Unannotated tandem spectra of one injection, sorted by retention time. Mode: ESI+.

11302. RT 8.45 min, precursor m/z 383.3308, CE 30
51.5839 <28>
70.1292 <30>
343.9344 <32>
383.3310 <100>

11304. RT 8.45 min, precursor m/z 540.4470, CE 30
89.0596 <100>
133.0857 <99>
146.0829 <86>
154.9653 <99>
382.4304 <79>

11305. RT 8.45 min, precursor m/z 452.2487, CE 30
63.8423 <77>
64.7338 <81>
70.9765 <73>
256.0613 <100>

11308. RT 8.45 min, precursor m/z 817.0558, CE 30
86.0962 <10>
146.9819 <13>
184.0734 <100>
185.0773 <17>
488.8207 <5>
633.4766 <11>
669.4921 <7>

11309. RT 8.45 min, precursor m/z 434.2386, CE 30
85.8094 <90>
101.2327 <93>
118.1825 <87>
120.6525 <100>

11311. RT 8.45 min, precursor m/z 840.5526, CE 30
146.9823 <30>
162.1213 <7>
184.0732 <100>
185.0757 <8>
309.7441 <7>
657.4899 <32>
669.4912 <8>
811.6678 <8>

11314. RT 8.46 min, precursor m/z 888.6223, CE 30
125.0008 <1>
184.0731 <100>
185.0776 <2>
830.5637 <6>

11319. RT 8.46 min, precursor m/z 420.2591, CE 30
52.2806 <84>
84.6517 <97>
140.4837 <97>
153.0494 <88>
244.2497 <91>
382.5349 <100>
404.6552 <96>

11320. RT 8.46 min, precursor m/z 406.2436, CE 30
60.0357 <94>
88.1114 <93>
307.0330 <100>
352.9950 <95>

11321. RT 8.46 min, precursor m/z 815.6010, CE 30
86.0961 <11>
146.9821 <19>
184.0732 <100>
185.0765 <11>
205.0854 <2>
554.9994 <2>
610.4938 <3>
631.4698 <6>
632.4697 <30>
756.4681 <9>

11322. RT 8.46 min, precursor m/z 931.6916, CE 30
184.0736 <100>
524.3123 <34>
530.4664 <38>
672.2750 <37>
854.5305 <46>

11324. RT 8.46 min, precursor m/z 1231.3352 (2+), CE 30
184.0730 <100>
280.5143 <10>
450.4294 <11>
750.6194 <12>
830.5655 <15>
852.5355 <15>
1462.3103 <12>

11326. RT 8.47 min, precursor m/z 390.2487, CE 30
60.8954 <16>
61.7707 <18>
67.2634 <15>
122.0314 <17>
130.7011 <17>
149.0226 <100>

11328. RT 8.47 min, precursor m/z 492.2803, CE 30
58.9919 <77>
62.2284 <100>
107.7383 <82>
231.2445 <70>
483.6328 <93>

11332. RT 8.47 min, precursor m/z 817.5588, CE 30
86.0964 <4>
89.0060 <2>
125.0000 <3>
146.9822 <2>
184.0731 <100>
186.0779 <2>
285.1931 <2>
421.6915 <1>
448.1640 <1>
702.4763 <1>

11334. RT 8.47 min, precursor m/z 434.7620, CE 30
67.0028 <57>
142.8266 <61>
315.0072 <58>
341.1787 <89>
345.2098 <100>
347.3671 <60>
397.8945 <51>

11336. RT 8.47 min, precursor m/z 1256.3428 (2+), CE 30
184.0731 <100>
185.0762 <12>
524.3162 <16>
526.3306 <8>
528.3447 <8>
669.4910 <19>
670.4926 <19>
794.4833 <10>
830.5797 <12>
831.5699 <8>
852.5510 <15>
853.5566 <12>
1440.9744 <9>
1953.3779 <9>

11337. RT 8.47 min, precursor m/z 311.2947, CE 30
52.4685 <87>
69.7817 <96>
94.4684 <99>
125.5799 <100>
275.4946 <94>

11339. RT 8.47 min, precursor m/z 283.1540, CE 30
58.2126 <93>
92.9841 <100>
173.4522 <100>
250.3109 <99>

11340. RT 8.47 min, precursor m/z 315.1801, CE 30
62.1561 <100>
62.1616 <78>
92.7651 <89>
153.7942 <91>
165.3730 <87>
296.9036 <96>

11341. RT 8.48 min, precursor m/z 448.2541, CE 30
59.3944 <30>
88.1116 <30>
112.7802 <30>
149.0234 <100>
149.5686 <34>

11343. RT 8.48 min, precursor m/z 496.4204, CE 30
64.7283 <47>
77.6030 <51>
81.6892 <47>
89.0596 <100>
113.7725 <55>
123.5683 <51>
283.1728 <50>

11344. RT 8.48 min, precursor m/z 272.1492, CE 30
64.6538 <87>
69.7778 <89>
75.7876 <82>
167.1066 <100>
241.3035 <90>

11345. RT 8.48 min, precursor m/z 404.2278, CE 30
50.8744 <100>
54.3932 <98>
94.9844 <87>
116.4156 <92>
147.3415 <90>
201.6872 <94>
223.6007 <82>
397.6085 <83>

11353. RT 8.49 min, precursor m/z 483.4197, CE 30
75.2205 <65>
109.1015 <100>
408.6866 <75>
430.2681 <74>

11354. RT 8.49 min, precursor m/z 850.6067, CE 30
184.0733 <100>
195.7893 <5>
223.0644 <6>
266.9964 <5>
281.0562 <5>
299.0610 <7>
319.1461 <5>
355.0706 <18>
356.0708 <7>
371.1068 <5>
401.4333 <5>
525.3192 <7>
527.3349 <5>
528.3445 <5>

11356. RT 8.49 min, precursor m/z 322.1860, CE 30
60.5151 <90>
99.1241 <78>
104.1424 <88>
107.6478 <86>
180.3902 <80>
199.3505 <98>
254.4757 <100>

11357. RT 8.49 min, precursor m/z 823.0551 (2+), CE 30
184.0733 <100>
323.0749 <5>
381.3433 <6>
524.3094 <8>
631.4755 <6>
721.2072 <6>

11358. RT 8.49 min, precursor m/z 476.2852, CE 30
55.4012 <93>
152.3836 <86>
182.6029 <94>
450.9438 <100>

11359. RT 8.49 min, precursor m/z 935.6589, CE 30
146.1652 <44>
146.9820 <46>
155.1181 <70>
172.1447 <100>
623.5111 <28>
670.4894 <40>
690.2046 <29>
797.4318 <27>

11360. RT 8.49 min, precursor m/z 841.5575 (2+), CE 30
184.0732 <100>
185.0784 <5>
465.0767 <4>
465.8138 <5>
524.3155 <6>
669.4860 <8>
670.4835 <5>
671.4891 <5>
813.4276 <4>
820.0941 <4>
853.5465 <5>
954.6943 <4>
1418.3207 <4>

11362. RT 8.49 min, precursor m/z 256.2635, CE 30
60.6667 <25>
71.4539 <20>
98.2782 <23>
107.8006 <29>
256.2640 <100>

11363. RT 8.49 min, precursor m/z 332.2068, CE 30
73.7164 <70>
78.4355 <70>
85.7160 <71>
140.4207 <72>
207.6937 <79>
308.2152 <100>

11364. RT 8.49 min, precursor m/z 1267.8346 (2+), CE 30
184.0733 <15>
589.9666 <11>
669.4821 <100>
670.4902 <33>
793.4824 <35>
852.5558 <59>
853.5523 <25>
979.3185 <12>
1273.8385 <15>
1410.5791 <14>
1933.2325 <13>

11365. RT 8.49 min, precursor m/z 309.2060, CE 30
118.9126 <88>
123.0802 <100>
242.8225 <75>
250.2062 <78>

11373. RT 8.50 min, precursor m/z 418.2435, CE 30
50.7188 <100>
82.7659 <96>
95.1992 <96>
152.1022 <96>
161.6811 <97>
277.6483 <100>

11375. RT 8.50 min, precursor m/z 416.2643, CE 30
67.4867 <100>
81.6892 <78>
90.7061 <92>
124.1407 <80>
188.6133 <88>

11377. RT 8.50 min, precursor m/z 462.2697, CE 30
53.5197 <90>
137.5585 <100>

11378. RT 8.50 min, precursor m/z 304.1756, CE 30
54.2964 <83>
58.0372 <79>
64.4126 <84>
86.4640 <83>
125.7805 <82>
170.9992 <100>

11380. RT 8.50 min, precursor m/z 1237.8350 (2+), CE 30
184.0733 <100>
214.8407 <10>
409.2917 <10>
459.2877 <10>
561.4452 <10>
669.4810 <21>
670.4855 <12>
694.2175 <10>
853.5491 <12>
1495.9961 <11>

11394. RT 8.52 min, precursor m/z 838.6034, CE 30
184.0732 <100>
245.0083 <2>
287.4430 <3>
820.8563 <3>

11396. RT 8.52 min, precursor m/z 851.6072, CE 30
131.0847 <2>
146.9816 <46>
184.0733 <18>
185.0766 <4>
223.0630 <2>
355.0681 <2>
356.0735 <3>
363.2917 <4>
487.2173 <3>
491.2523 <2>
647.5021 <7>
669.3367 <3>
669.4850 <100>
793.4767 <18>

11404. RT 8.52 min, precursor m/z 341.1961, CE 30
57.7780 <80>
61.0203 <100>
61.6089 <85>
130.3054 <77>
149.8643 <85>

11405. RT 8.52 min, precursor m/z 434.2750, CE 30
54.0123 <80>
233.0279 <100>
341.1766 <90>
342.8721 <97>
361.8195 <82>
397.7972 <75>

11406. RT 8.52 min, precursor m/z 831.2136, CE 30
124.9996 <2>
184.0734 <100>
185.0766 <4>

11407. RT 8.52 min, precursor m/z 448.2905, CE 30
106.0674 <87>
118.0964 <96>
131.1562 <100>
381.9731 <98>

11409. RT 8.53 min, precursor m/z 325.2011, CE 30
66.7049 <84>
79.5791 <77>
84.1182 <77>
91.3397 <68>
130.0328 <74>
212.3119 <96>
248.3546 <100>

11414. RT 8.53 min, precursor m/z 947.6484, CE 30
125.0000 <3>
140.8885 <3>
184.0731 <100>
300.0154 <5>
301.0133 <7>
368.3905 <3>
411.7551 <3>
426.1430 <3>
453.1823 <4>
524.3104 <5>
528.3514 <4>

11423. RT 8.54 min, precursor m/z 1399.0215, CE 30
184.0732 <100>
185.0771 <7>
231.1413 <4>
488.6954 <4>
816.2054 <4>
830.5748 <8>
831.5751 <9>
1306.2184 <4>

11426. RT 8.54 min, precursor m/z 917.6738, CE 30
184.0743 <100>
375.8998 <50>
672.2932 <46>
816.8092 <45>

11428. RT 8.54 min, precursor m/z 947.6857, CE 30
184.0733 <100>
300.0152 <4>
301.0151 <10>
524.3174 <11>
528.3470 <6>
645.0010 <5>
830.5574 <5>

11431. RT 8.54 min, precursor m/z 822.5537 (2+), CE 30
172.6559 <6>
184.0731 <100>
185.0765 <8>
185.4290 <6>
258.8849 <6>
324.2651 <6>
524.3173 <8>
631.4622 <11>
669.4855 <10>
795.4685 <6>
987.0797 <8>
1198.3071 <7>
1588.6572 <9>

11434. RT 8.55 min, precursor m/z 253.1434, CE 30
50.8134 <72>
68.3083 <100>
104.2005 <72>
201.1514 <72>

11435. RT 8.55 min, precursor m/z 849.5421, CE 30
109.0701 <30>
140.0697 <34>
184.0737 <100>
304.7782 <27>
355.0700 <49>
429.0919 <32>
524.3112 <56>
528.3517 <39>

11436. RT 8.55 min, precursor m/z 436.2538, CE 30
55.9443 <87>
71.0338 <93>
313.0495 <100>
336.2882 <90>

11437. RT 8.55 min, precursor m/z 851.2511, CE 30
146.9808 <3>
184.0733 <100>
185.0765 <5>
355.0717 <5>
669.4844 <5>
792.5491 <4>

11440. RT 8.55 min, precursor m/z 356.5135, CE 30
51.8894 <94>
52.0819 <90>
67.6637 <98>
70.1658 <100>
116.1941 <88>
117.8104 <88>
119.5191 <89>
133.1800 <91>
306.4715 <89>

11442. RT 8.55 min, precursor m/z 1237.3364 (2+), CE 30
184.0737 <100>
336.9261 <12>
453.8232 <10>
669.4854 <13>
852.5529 <22>
1078.1052 <12>
1294.1355 <13>

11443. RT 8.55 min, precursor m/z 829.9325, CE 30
124.9996 <2>
184.0733 <100>

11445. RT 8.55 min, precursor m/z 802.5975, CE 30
86.0963 <24>
146.9816 <76>
184.0732 <46>
429.8781 <3>
597.4821 <15>
619.4693 <100>
620.4781 <9>
743.4604 <28>

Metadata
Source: Caenorhabditis elegans
Instrument: Thermo Orbitrap ID-X Tribrid
Medium: NGM plates with OP50, 51 mM NaCl
Method: positive mode lipidomics, C18
Genotype: wild type
Time: day 1 adult
Material: whole worms (day 1 adults)
This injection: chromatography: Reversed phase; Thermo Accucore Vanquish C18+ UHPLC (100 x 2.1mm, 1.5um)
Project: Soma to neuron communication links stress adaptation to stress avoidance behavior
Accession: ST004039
